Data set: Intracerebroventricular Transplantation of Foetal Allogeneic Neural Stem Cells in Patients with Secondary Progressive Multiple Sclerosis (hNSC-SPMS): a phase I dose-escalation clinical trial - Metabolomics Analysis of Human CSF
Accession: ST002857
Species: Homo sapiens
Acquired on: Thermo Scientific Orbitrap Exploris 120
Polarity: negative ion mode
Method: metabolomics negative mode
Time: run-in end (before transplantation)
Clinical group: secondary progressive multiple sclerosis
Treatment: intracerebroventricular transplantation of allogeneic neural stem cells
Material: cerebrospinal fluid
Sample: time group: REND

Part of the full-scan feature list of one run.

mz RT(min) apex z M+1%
237.8712 3.83 1.2e5 - -
116.9344 3.84 2.7e5 - -
271.2279 3.84 1.1e5 - -
101.0244 3.84 3.7e5 - -
185.1547 3.84 1.3e5 - -
154.9474 3.84 8.5e4 - -
103.9567 3.85 8.2e4 - -
130.9312 3.86 4.0e5 - -
199.1704 3.86 2.2e5 1 13
132.9294 3.86 1.7e5 - -
176.8953 3.86 8.0e4 - -
99.0064 3.86 2.7e5 - -
339.0028 3.86 7.6e4 - -
114.9363 3.87 5.9e5 - -
286.9738 3.87 8.4e4 - -
383.1895 3.87 3.4e5 1 23
88.9880 3.87 2.5e5 - -
314.0823 3.87 1.5e5 - -
195.9058 3.88 6.6e5 - -
379.2522 3.88 1.1e5 - -
329.2698 3.88 9.0e4 1 28
220.9136 3.88 1.2e5 - -
213.1860 3.88 1.1e5 - -
225.1860 3.88 1.0e5 - -
101.0244 3.89 3.7e5 - -
96.9697 3.89 3.1e5 - -
196.9045 3.89 6.5e4 - -
273.8831 3.89 1.2e5 - -
272.8832 3.90 5.2e5 - -
196.9101 3.90 7.1e4 - -
192.9114 3.91 2.4e5 - -
149.0096 3.92 2.4e5 - -
88.9880 3.92 2.0e5 - -
227.2017 3.93 2.5e5 - -
96.9697 3.96 3.6e5 - -
166.0405 3.97 2.4e5 - -
191.0197 3.99 2.6e5 - -
161.1004 3.99 1.3e5 - -
196.8949 3.99 6.9e4 - -
166.0405 4.00 2.4e5 - -
88.9880 4.00 1.6e5 - -
156.9211 4.00 9.6e4 - -
120.0316 4.01 2.1e5 - -
294.8312 4.01 9.1e4 - -
216.8538 4.02 3.1e5 - -
256.8463 4.02 1.5e5 - -
217.8539 4.02 7.9e4 - -
78.9591 4.04 8.7e4 - -
149.0096 4.07 2.1e5 - -
120.0316 4.08 2.0e5 - -
83.0251 4.08 1.4e5 - -
178.9030 4.08 6.5e4 - -
166.0405 4.14 2.0e5 - -
142.0203 4.16 1.5e5 - -
328.9844 4.16 7.9e4 - -
246.9812 4.17 2.0e5 - -
286.9737 4.17 1.4e5 - -
182.9887 4.17 6.8e4 - -
204.9706 4.17 2.6e5 - -
352.9454 4.17 9.7e4 - -
310.9350 4.17 9.3e4 - -
392.9380 4.17 8.3e4 - -
228.9319 4.17 6.8e4 - -
181.0095 4.18 2.2e5 - -
270.9424 4.18 1.2e5 - -
162.9601 4.18 8.0e4 - -
100.9857 4.18 1.2e5 - -
176.9837 4.18 8.3e4 - -
96.9697 4.18 2.0e5 - -
116.9725 4.19 2.2e5 - -
314.0824 4.21 8.7e4 - -
106.0411 4.22 1.3e5 - -
96.9697 4.24 2.1e5 - -
166.0405 4.26 1.9e5 - -
96.9697 4.29 1.9e5 - -
149.0096 4.29 1.5e5 - -
93.0207 4.30 1.2e5 - -
167.0377 4.35 1.1e5 - -
314.0824 4.35 7.1e4 - -
166.0405 4.36 1.6e5 - -
109.0408 4.36 9.7e4 - -
96.9697 4.37 1.8e5 - -
93.0207 4.41 1.3e5 - -
98.0248 4.42 1.5e5 - -
97.0408 4.44 9.4e4 - -
109.0408 4.44 9.2e4 - -
93.0207 4.45 1.3e5 - -
389.3087 4.45 9.4e4 - -
98.0248 4.47 1.5e5 1 6
98.0248 4.49 1.5e5 - -
162.8935 4.52 1.3e5 - -
75.0088 4.54 1.2e5 - -
93.0207 4.54 1.1e5 - -
162.8935 4.55 1.4e5 - -
98.0248 4.58 1.9e5 - -
93.0207 4.67 1.3e5 - -
98.0248 4.68 1.8e5 - -
162.8935 4.71 1.3e5 - -
109.0408 4.72 8.5e4 - -
98.0248 4.75 1.9e5 - -
75.0088 4.75 1.8e5 - -
93.0207 4.78 1.3e5 - -
93.0207 4.79 1.2e5 - -
147.9589 4.80 1.1e5 - -
97.0408 4.80 9.5e4 - -
167.0377 4.81 8.7e4 - -
187.0099 4.85 1.5e5 - -
96.9697 4.85 1.4e5 - -
93.0207 4.87 1.2e5 - -
75.0088 4.96 2.0e5 - -
187.0099 4.98 1.8e5 - -
93.0207 4.98 1.3e5 - -
